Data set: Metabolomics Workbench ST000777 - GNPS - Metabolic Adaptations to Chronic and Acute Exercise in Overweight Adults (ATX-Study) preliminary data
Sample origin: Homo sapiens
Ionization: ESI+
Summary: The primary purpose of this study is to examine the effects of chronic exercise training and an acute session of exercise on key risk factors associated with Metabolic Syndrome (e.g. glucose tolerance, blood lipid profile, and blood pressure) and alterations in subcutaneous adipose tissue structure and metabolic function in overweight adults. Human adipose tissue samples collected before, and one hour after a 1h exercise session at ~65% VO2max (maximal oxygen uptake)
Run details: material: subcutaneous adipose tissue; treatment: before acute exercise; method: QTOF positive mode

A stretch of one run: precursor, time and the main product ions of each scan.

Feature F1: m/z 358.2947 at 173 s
m/z|intensity
87.046|2
88.110|1
91.054|3
152.056|2
152.068|1
165.070|5
166.072|2
167.086|2
175.019|1
196.917|3
227.093|2
228.099|4
229.045|7
247.047|4
251.147|2
256.964|2
297.909|2
298.273|4
341.093|100
358.294|49

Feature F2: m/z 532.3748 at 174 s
m/z|intensity
163.117|14
233.189|4
472.260|35
473.261|23
532.380|100

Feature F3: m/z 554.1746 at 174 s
m/z|intensity
207.035|21
223.064|22
223.086|4
266.992|9
267.002|51
281.048|38
297.085|16
341.027|24
355.072|51
355.087|11
371.074|3
371.103|100
391.332|8
445.120|11
537.142|12
554.178|39

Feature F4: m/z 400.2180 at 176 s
m/z|intensity
88.112|41
89.057|6
121.069|2
133.085|14
165.091|10
183.094|8
271.143|11
271.156|13
339.929|11
339.961|15
355.188|8
355.211|11
383.257|8
383.281|61
400.220|100

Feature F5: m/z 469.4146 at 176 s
m/z|intensity
59.064|41
88.113|60
283.172|54
409.234|22
469.408|100

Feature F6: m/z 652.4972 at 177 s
m/z|intensity
309.277|40
326.316|5
592.193|14
652.503|100

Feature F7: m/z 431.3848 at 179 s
m/z|intensity
95.088|4
102.131|2
103.132|3
121.097|2
123.119|2
137.097|1
182.053|2
207.113|1
228.192|4
244.191|7
264.128|4
273.159|1
312.298|4
344.188|5
348.157|4
371.178|7
414.354|6
431.381|100

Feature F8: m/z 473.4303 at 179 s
m/z|intensity
88.075|2
88.113|61
89.059|2
101.109|1
122.065|1
133.081|4
161.077|2
165.089|4
166.093|2
210.118|2
228.126|2
278.225|7
292.918|2
309.216|2
315.177|10
315.201|1
316.182|27
322.241|2
353.155|2
384.254|2
390.223|1
413.201|5
413.265|30
428.301|13
428.322|8
438.357|3
473.429|100

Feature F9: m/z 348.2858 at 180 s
m/z|intensity
80.975|2
98.986|30
113.060|11
174.986|16
176.989|24
252.983|11
253.007|4
254.993|13
331.000|58
348.284|100

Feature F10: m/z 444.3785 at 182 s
m/z|intensity
57.074|1
59.063|15
73.028|3
89.065|5
100.113|5
119.048|1
121.067|2
133.088|1
165.089|1
165.094|2
177.115|1
185.117|4
207.175|1
209.113|2
233.188|2
271.154|1
277.215|1
309.204|1
310.207|3
310.227|3
315.179|25
323.227|12
324.228|32
342.242|1
362.249|1
371.249|2
384.232|2
384.253|7
384.285|3
399.214|2
399.233|3
427.302|46
427.376|1
427.402|1
444.381|100

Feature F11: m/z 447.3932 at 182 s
m/z|intensity
84.088|1
101.115|1
123.121|2
305.243|1
308.258|3
310.205|3
327.219|14
343.014|1
374.304|8
387.252|2
411.248|3
430.314|3
447.392|100

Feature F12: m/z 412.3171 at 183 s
m/z|intensity
83.084|7
89.059|6
100.109|14
107.064|2
275.256|79
330.252|9
352.309|24
395.281|3
395.295|6
412.311|100

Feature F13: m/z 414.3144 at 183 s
m/z|intensity
88.113|100
102.134|4
172.011|14
180.976|20
189.014|15
275.260|76
275.281|12
302.153|38
341.195|14
354.062|28
414.317|67

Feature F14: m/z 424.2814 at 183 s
m/z|intensity
58.066|6
88.114|15
89.062|15
133.086|4
237.156|24
239.158|18
323.218|14
323.238|75
350.345|65
351.347|51
406.408|35
407.400|31
407.421|8
424.286|100

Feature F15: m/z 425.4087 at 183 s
m/z|intensity
59.062|9
80.950|16
100.109|9
237.136|36
240.157|36
323.095|21
323.234|83
324.226|31
338.208|43
343.192|43
367.264|56
367.293|100
384.227|45
384.283|45
423.896|48
425.409|84

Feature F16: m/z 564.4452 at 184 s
m/z|intensity
309.276|79
310.204|21
323.236|5
324.228|16
367.292|23
443.253|25
504.189|20
504.286|13
504.308|7
504.326|20
547.407|34
547.422|21
564.442|100

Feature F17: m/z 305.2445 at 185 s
m/z|intensity
59.065|7
84.082|6
204.147|18
305.241|100

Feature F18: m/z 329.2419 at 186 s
m/z|intensity
69.069|2
98.986|56
174.993|19
176.989|14
250.994|10
251.010|9
252.998|21
270.143|2
284.178|8
312.155|2
312.168|1
329.241|100

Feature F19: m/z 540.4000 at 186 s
m/z|intensity
88.113|38
223.066|10
420.214|5
420.233|9
540.400|100

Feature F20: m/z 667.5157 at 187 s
m/z|intensity
309.209|26
323.223|17
383.250|4
607.492|11
667.516|100

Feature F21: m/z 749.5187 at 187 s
m/z|intensity
367.276|4
391.233|2
405.220|1
405.235|3
437.250|2
443.267|4
465.246|34
615.455|11
629.472|33
689.499|100
749.513|32

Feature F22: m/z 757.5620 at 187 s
m/z|intensity
367.280|7
367.297|1
413.142|1
413.162|1
413.193|2
413.268|100
609.503|3
695.497|1
697.384|3
697.395|2
697.519|5
757.563|14

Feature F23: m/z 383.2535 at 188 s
m/z|intensity
323.226|100
324.226|3
341.229|2
383.256|64

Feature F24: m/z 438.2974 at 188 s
m/z|intensity
95.086|1
113.001|9
169.025|55
239.156|1
421.230|2
421.272|100
438.301|26

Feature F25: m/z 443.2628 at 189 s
m/z|intensity
309.208|19
309.233|1
323.227|48
383.246|14
383.272|6
443.257|100

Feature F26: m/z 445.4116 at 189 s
m/z|intensity
57.075|1
59.065|1
100.114|1
121.066|1
165.092|2
209.114|1
210.109|3
278.224|2
310.211|2
311.210|8
311.230|2
315.174|1
316.181|2
323.235|3
324.232|25
325.231|36
341.012|2
384.245|1
385.257|11
427.359|7
428.307|5
428.325|3
428.372|1
445.416|100

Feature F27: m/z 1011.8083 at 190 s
m/z|intensity
309.209|8
383.249|3
401.257|2
635.493|3
653.502|3
667.517|100
727.536|13
1011.809|87

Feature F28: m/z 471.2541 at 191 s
m/z|intensity
127.016|2
327.293|18
328.291|100
411.288|2
435.300|2
436.288|63
454.300|38
471.253|61

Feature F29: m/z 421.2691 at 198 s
m/z|intensity
113.000|17
113.008|6
169.026|100
198.960|7
256.963|16
257.006|31
262.972|25
298.932|12
300.990|21
338.961|29
361.048|20

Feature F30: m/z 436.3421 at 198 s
m/z|intensity
71.084|17
149.024|47
167.038|8
261.147|24
279.167|16
391.281|81
436.345|100
